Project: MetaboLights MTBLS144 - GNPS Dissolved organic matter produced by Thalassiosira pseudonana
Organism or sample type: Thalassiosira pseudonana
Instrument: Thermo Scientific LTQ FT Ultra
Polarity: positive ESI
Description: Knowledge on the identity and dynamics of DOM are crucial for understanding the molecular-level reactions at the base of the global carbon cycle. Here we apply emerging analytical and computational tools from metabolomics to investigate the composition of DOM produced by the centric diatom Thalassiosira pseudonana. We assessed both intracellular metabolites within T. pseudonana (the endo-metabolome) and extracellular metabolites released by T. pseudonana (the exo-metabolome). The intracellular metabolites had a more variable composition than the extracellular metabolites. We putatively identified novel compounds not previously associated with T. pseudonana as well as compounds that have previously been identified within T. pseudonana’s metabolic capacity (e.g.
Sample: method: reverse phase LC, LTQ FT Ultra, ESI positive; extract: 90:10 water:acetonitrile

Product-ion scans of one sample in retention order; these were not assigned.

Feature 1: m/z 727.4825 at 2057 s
- BIG PEAKS: 475.7958 612.8841 642.2714 658.7212 659.5532 660.2256
- MID-SIZE PEAKS: 431.2250 440.4380 464.9963 523.1615 544.9708 560.8049 592.8243 629.4827 640.9473 641.6587 682.2243 691.7356

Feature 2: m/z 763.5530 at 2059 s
- BIG PEAKS: 407.3293 434.0671 453.4269 626.6256 636.3422 694.6522 695.4807 706.3188
- MID-SIZE PEAKS: 256.1538 413.1746 510.3016 558.7753 595.5805 627.5801 646.4175 671.3000 704.6658 734.3699

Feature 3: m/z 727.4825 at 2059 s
- BIG PEAKS: 323.2495 473.0492 545.4034 569.2522 590.0273 590.8610 593.3279 610.5562 612.5603 627.4030 641.2083 641.8936 642.4007 658.7367 659.5278 680.9926 690.6669
- MID-SIZE PEAKS: 541.2596

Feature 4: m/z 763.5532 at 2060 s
- BIG PEAKS: 636.4501 694.7059 706.5597 716.6964
- MID-SIZE PEAKS: 352.1856 400.3467 510.9136 596.3673 604.6974 626.8246 634.1533 643.3165 692.6807 695.4592 704.3042 705.5120
- SMALL PEAKS: 679.8770 718.5266

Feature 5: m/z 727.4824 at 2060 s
- BIG PEAKS: 641.4193 642.4374 659.7727 682.7689
- MID-SIZE PEAKS: 382.3213 454.3363 456.4480 464.5083 552.4047 561.5720 572.6238 590.6981 591.5531 610.0327 646.5746 658.2454 668.3763 681.6684

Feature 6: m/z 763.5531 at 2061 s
- BIG PEAKS: 450.3851 510.0951 581.3423 626.9826 635.3726 636.4288 637.3889 679.0574 694.6996 726.7893
- MID-SIZE PEAKS: 432.6736 499.5824 542.3877 577.2835 605.7535 695.2977 704.7381 719.1997

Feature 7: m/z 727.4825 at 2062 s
- BIG PEAKS: 611.4388 641.2222 642.5927 659.1652
- MID-SIZE PEAKS: 381.2008 456.0128 464.8370 535.2623 581.8515 590.7871 595.1824 609.4005 610.5117 634.3963 637.5604 643.4592 657.6625 669.3404

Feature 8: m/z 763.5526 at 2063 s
- BIG PEAKS: 626.3873 636.6196 694.7894
- MID-SIZE PEAKS: 322.1610 327.1194 350.7282 432.8110 472.1154 511.4796 523.4518 557.9023 635.3900 635.9926 649.6994 652.8439 706.2619 707.2771 716.7434

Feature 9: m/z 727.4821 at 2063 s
- BIG PEAKS: 462.7144 464.6837 591.8017 641.2281 642.5418 658.1954 658.7046 659.6288 680.9843
- MID-SIZE PEAKS: 430.9020 461.3287 522.7780 590.4720 598.8370 654.5201 655.8214 660.8986 684.8929

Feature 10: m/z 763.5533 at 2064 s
- BIG PEAKS: 376.3390 413.7155 471.4824 557.9809 562.2809 626.7621 629.3316 636.4319 645.0696 694.4254 716.6211
- MID-SIZE PEAKS: 268.0645 413.1172 482.0206 510.4314 607.6136 637.7359 717.6694

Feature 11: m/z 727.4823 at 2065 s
- BIG PEAKS: 641.3094 642.2858 658.4832 680.5846
- MID-SIZE PEAKS: 227.2246 464.9812 540.3071 552.4717 560.5069 578.2392 590.6225 610.2435 643.1423 646.4958 655.4645 659.7737 683.3326 691.5033

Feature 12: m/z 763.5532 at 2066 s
- BIG PEAKS: 636.4205 706.1084
- MID-SIZE PEAKS: 256.9185 270.2791 432.4043 433.2533 479.1959 492.8821 579.6505 586.9960 622.5020 626.5115 635.4137 644.9202 695.7630 703.4946 717.1550 717.9324

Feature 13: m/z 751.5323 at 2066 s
- BIG PEAKS: 495.3124 497.3470
- MID-SIZE PEAKS: 496.3410 498.2730 705.3858
- SMALL PEAKS: 589.5353 706.5010

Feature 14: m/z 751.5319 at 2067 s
- BIG PEAKS: 495.2996 496.2305 497.2937
- MID-SIZE PEAKS: 498.2566 705.4879
- SMALL PEAKS: 682.4682 706.5576

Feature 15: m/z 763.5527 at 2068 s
- BIG PEAKS: 626.7612 636.3736
- MID-SIZE PEAKS: 310.6798 558.8364 577.7828 579.5270 635.4456 672.4796 678.5711 694.5494 717.3673 718.9812 727.3508 730.6042
- SMALL PEAKS: 542.5956 605.5065 637.0325 719.9034

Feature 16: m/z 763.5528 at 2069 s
- BIG PEAKS: 550.7114 580.5837 627.0241 636.2884 717.1610
- MID-SIZE PEAKS: 282.1205 384.2856 434.4806 509.8256 510.5213 526.4467 604.2240 605.3643 627.7979 678.4396 694.5496 695.1200 706.6509

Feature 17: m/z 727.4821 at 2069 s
- BIG PEAKS: 522.7100 524.1761 590.8235 600.5539 638.0763 641.5082 642.5638 658.7123 680.6132
- MID-SIZE PEAKS: 433.0508 444.3253 498.8919 564.5408 610.6675 627.1239 645.5751 659.5172 668.0214

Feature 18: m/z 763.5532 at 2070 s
- BIG PEAKS: 636.5449 646.3902 649.4296 694.8205 716.4067
- MID-SIZE PEAKS: 490.6994 495.0884 626.7423 627.8625 629.5599 635.3759 637.6186 642.6238 647.0067 702.5652 707.2281 717.5895 719.7291

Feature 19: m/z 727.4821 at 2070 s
- BIG PEAKS: 468.3765 590.6752 592.1535 601.9472 608.0630 628.4416 641.3210 642.3970 643.6436 658.4915 659.6179 664.8123 682.1841
- MID-SIZE PEAKS: 219.0662 602.7266 650.1049 655.4961 668.5812

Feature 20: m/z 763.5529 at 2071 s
- BIG PEAKS: 327.0447 510.5037 567.2208 626.8449 636.2340 646.2944 664.2370 694.6479 707.5914 716.8608 717.5424 718.6206
- MID-SIZE PEAKS: 462.9555 490.0150 530.2449 538.3397 634.9862 635.6039

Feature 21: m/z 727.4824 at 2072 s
- BIG PEAKS: 307.2675 324.2282 516.4975 532.1629 558.0571 566.9912 590.6581 601.2620 612.1603 622.5549 641.5051 642.2310 657.3144 658.6557 667.3174 669.3908
- MID-SIZE PEAKS: 337.0067 586.5893

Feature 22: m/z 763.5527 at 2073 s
- BIG PEAKS: 579.3222 594.3477 626.1050 626.8283 636.2451 637.0529 644.4662 659.1513 693.7483 694.7598 698.8390 729.2214
- MID-SIZE PEAKS: 415.9077 510.8674 526.6450 568.1582 596.4302 635.3049

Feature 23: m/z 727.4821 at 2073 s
- BIG PEAKS: 463.1078 472.8429 571.9840 609.5231 627.4290 642.5447 656.2519 658.7383 659.4446 680.3080 680.8806 681.8033
- MID-SIZE PEAKS: 430.4184 484.7654 492.9096 558.6010 600.3279 615.3260

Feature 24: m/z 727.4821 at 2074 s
- BIG PEAKS: 681.5133 682.5500
- MID-SIZE PEAKS: 658.6766 680.5506
- SMALL PEAKS: 304.0212 432.3986 436.1595 454.9879 523.1004 578.6727 581.6337 590.8741 636.9620 640.5013 641.4861 654.8260 660.7014 690.7612
